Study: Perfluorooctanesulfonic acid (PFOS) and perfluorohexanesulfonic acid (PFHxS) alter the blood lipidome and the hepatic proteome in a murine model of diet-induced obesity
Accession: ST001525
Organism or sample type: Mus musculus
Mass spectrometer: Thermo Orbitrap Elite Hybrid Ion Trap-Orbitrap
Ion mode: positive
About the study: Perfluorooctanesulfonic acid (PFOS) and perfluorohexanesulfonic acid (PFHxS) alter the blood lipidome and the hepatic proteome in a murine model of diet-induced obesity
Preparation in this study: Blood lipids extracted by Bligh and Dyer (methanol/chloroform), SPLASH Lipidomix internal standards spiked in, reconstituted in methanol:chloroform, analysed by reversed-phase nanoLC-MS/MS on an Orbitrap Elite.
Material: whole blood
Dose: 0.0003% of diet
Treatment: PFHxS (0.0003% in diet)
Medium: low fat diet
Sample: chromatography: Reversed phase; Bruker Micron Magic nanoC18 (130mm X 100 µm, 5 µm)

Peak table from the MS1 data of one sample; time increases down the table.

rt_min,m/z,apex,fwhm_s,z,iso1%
34.37,596.143,3.8e3,11,1,40
34.37,453.209,1.9e3,21,-,-
34.37,393.101,1.0e3,101,-,-
34.37,376.555,1.0e3,28,-,-
34.37,393.243,8.2e2,19,-,-
34.37,384.329,8.1e2,59,-,-
34.37,397.096,7.7e2,46,-,-
34.37,382.103,7.4e2,18,-,-
34.37,566.118,7.0e2,9,-,-
34.39,439.136,1.4e3,13,-,-
34.39,415.201,1.2e3,17,-,-
34.39,376.667,1.1e3,70,-,-
34.39,375.911,9.2e2,27,-,-
34.39,443.047,8.4e2,38,-,-
34.39,499.145,6.9e2,38,-,-
34.45,376.762,1.4e3,76,-,-
34.45,503.084,1.1e3,62,-,-
34.45,435.148,7.6e2,43,-,-
34.45,401.159,7.3e2,16,-,-
34.49,441.152,1.1e4,12,1,24
34.49,402.963,9.7e3,165,1,33
34.49,414.072,8.9e3,163,-,-
34.49,364.209,5.5e3,12,-,-
34.49,427.194,3.6e3,71,1,26
34.49,545.077,3.4e3,165,-,-
34.49,459.078,1.7e3,121,-,-
34.49,382.282,1.6e3,165,-,-
34.49,490.107,1.4e3,128,-,-
34.49,370.314,1.3e3,61,-,-
34.49,369.013,1.2e3,73,-,-
34.49,437.235,1.1e3,171,-,-
34.49,375.784,9.6e2,51,-,-
34.49,385.178,9.0e2,70,-,-
34.49,399.045,8.4e2,25,-,-
34.49,416.285,7.2e2,18,-,-
34.49,743.955,7.1e2,25,-,-
34.49,762.197,6.5e2,13,-,-
34.49,401.341,6.5e2,12,-,-
34.53,562.109,8.4e3,156,-,-
34.53,415.087,6.5e3,124,-,-
